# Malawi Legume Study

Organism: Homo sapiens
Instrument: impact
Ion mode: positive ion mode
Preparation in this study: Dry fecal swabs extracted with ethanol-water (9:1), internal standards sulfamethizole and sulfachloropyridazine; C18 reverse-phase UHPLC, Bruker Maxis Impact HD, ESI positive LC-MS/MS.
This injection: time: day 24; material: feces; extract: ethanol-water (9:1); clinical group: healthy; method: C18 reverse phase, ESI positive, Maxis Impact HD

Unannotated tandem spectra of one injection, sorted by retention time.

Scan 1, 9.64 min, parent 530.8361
<pre>
90.9777   19
158.9595   24
162.9967   5
195.9719   5
226.9496   100
227.9334   4
242.9730   5
296.9960   4
362.9151   7
468.3639   6
</pre>

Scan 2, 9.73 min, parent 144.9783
<pre>
117.9787   1
121.9271   2
121.9658   100
122.9708   3
123.9688   4
131.9606   10
133.9590   3
</pre>

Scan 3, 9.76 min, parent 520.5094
<pre>
90.9789   6
216.9194   7
226.9526   8
252.2669   14
264.2674   100
265.2699   20
282.2798   14
503.4991   7
518.8538   5
520.5118   62
</pre>

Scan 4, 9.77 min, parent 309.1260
<pre>
90.9796   17
115.0343   6
140.9015   8
190.9839   6
193.0966   7
239.0902   7
239.8835   8
269.1317   14
307.1316   7
309.1284   100
</pre>

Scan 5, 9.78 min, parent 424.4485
<pre>
90.9781   20
190.8965   14
200.2008   6
226.9508   6
228.2298   5
286.9952   5
298.3151   6
358.9494   7
422.2389   24
424.4476   100
</pre>

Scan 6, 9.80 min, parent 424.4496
<pre>
80.9495   14
90.9791   15
219.0057   7
223.0987   10
226.9453   14
297.0898   7
383.0052   11
398.9843   9
422.2314   7
424.4507   100
</pre>

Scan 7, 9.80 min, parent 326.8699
<pre>
90.9781   100
120.9890   6
158.9623   52
190.9031   11
220.8908   3
228.8929   3
232.8912   3
259.0920   3
279.9059   3
284.0644   3
</pre>

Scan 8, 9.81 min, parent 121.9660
<pre>
83.0613   2
121.9667   100
</pre>

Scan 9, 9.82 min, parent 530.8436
<pre>
90.9801   14
158.9621   42
226.9480   100
227.9564   9
228.9502   6
236.0656   7
266.9870   6
326.8806   10
363.1827   6
490.9644   7
</pre>

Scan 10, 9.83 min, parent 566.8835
<pre>
90.9782   38
226.9497   100
264.2649   22
281.3074   12
282.2762   36
430.9143   38
496.9995   13
500.9990   14
546.5068   18
563.3401   17
</pre>

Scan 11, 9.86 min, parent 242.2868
<pre>
85.1039   10
127.1491   4
160.0892   3
179.9766   3
184.9791   3
242.2839   100
</pre>

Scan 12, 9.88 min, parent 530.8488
<pre>
80.9564   6
90.9759   30
158.9631   28
159.9701   7
200.9564   6
226.8811   10
226.9496   100
256.9620   8
326.9489   6
394.3242   6
</pre>

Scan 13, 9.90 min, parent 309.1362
<pre>
87.9791   39
90.9811   45
120.9063   31
184.8885   100
242.1434   49
307.0969   53
307.1469   90
</pre>

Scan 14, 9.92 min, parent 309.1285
<pre>
150.1161   6
163.0726   7
171.1108   9
221.0215   5
240.9875   12
251.1318   6
268.0106   6
307.1108   5
307.1546   12
309.1323   100
</pre>

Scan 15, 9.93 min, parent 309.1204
<pre>
149.1312   38
163.0628   35
166.1488   47
212.2331   32
249.1407   38
268.2940   53
307.1092   30
307.1545   100
</pre>

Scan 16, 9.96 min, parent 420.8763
<pre>
80.9509   39
90.9783   19
146.9798   29
216.9194   100
221.0493   24
226.9518   92
270.9624   22
287.1161   19
336.9866   20
354.9735   32
</pre>

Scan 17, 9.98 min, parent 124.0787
<pre>
83.0626   100
116.9713   50
</pre>

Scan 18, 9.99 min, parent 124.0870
<pre>
83.0636   2
124.0868   100
</pre>

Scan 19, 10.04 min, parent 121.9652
<pre>
96.0534   5
109.5116   5
121.9653   100
</pre>

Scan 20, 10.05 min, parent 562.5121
<pre>
158.9636   18
226.9498   15
362.9295   13
559.3830   16
559.4507   8
559.5164   34
560.3840   15
560.5225   12
560.9659   7
562.5174   100
</pre>

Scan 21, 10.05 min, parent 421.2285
<pre>
80.9501   12
82.9457   6
90.9780   9
146.9832   7
158.9676   6
190.9034   7
226.9433   7
227.0919   7
286.9848   8
421.2306   100
</pre>

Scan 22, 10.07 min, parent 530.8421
<pre>
90.9790   29
158.9648   47
226.8706   7
226.9229   11
226.9513   100
227.9376   7
327.0110   8
346.8984   8
362.9377   12
515.2610   7
</pre>

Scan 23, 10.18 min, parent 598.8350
<pre>
90.9777   11
158.9622   21
200.9546   8
226.9504   100
294.9360   24
362.9289   43
368.9963   12
394.8754   8
430.9139   9
596.5940   18
</pre>

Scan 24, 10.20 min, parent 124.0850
<pre>
83.0629   5
124.0868   100
</pre>

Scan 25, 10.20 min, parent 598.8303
<pre>
90.9790   14
140.9706   9
148.9596   8
158.9641   30
226.9510   100
266.9070   8
294.9387   12
362.9207   47
462.8664   11
462.9904   8
</pre>

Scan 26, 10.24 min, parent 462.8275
<pre>
90.9790   51
158.9434   5
158.9642   49
159.9597   6
191.0370   5
221.1174   8
226.9496   100
287.1677   5
443.0330   9
461.2103   8
</pre>

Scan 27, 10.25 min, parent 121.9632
<pre>
103.9567   5
121.9659   100
</pre>

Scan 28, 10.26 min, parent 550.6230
<pre>
87.0404   2
226.9545   2
298.3507   7
313.2734   2
403.3298   2
406.8494   2
483.9910   3
498.2779   3
547.2499   3
550.6282   100
</pre>

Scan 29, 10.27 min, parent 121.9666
<pre>
120.9884   6
121.0747   7
121.9659   100
122.0973   8
</pre>

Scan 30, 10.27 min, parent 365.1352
<pre>
90.9774   76
91.9812   11
158.9628   100
160.9664   8
162.1303   10
185.8785   8
220.1354   9
226.9485   86
325.7220   8
365.1323   60
</pre>

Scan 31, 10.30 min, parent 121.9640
<pre>
120.9708   6
121.9179   12
121.9666   100
122.0674   9
122.0933   5
</pre>

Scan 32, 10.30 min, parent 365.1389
<pre>
90.9784   100
158.9383   9
158.9628   86
161.0181   8
162.9989   9
226.9483   83
282.1737   9
294.9491   11
353.1353   13
365.1360   38
</pre>

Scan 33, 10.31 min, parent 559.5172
<pre>
158.9592   6
216.9244   5
226.9514   11
242.2845   3
469.3056   3
513.7988   5
515.3132   3
516.9647   3
557.5035   3
559.5201   100
</pre>

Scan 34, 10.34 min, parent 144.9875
<pre>
103.9561   2
121.9657   100
122.9615   1
123.9673   3
131.9598   13
139.9738   2
</pre>

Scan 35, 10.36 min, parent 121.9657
<pre>
121.9643   100
122.0392   5
122.0677   20
122.0987   30
</pre>

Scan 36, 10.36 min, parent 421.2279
<pre>
146.9827   21
179.0621   6
203.0514   9
221.0455   8
231.0979   8
251.0831   7
321.1390   19
419.1671   7
419.2589   14
421.2274   100
</pre>
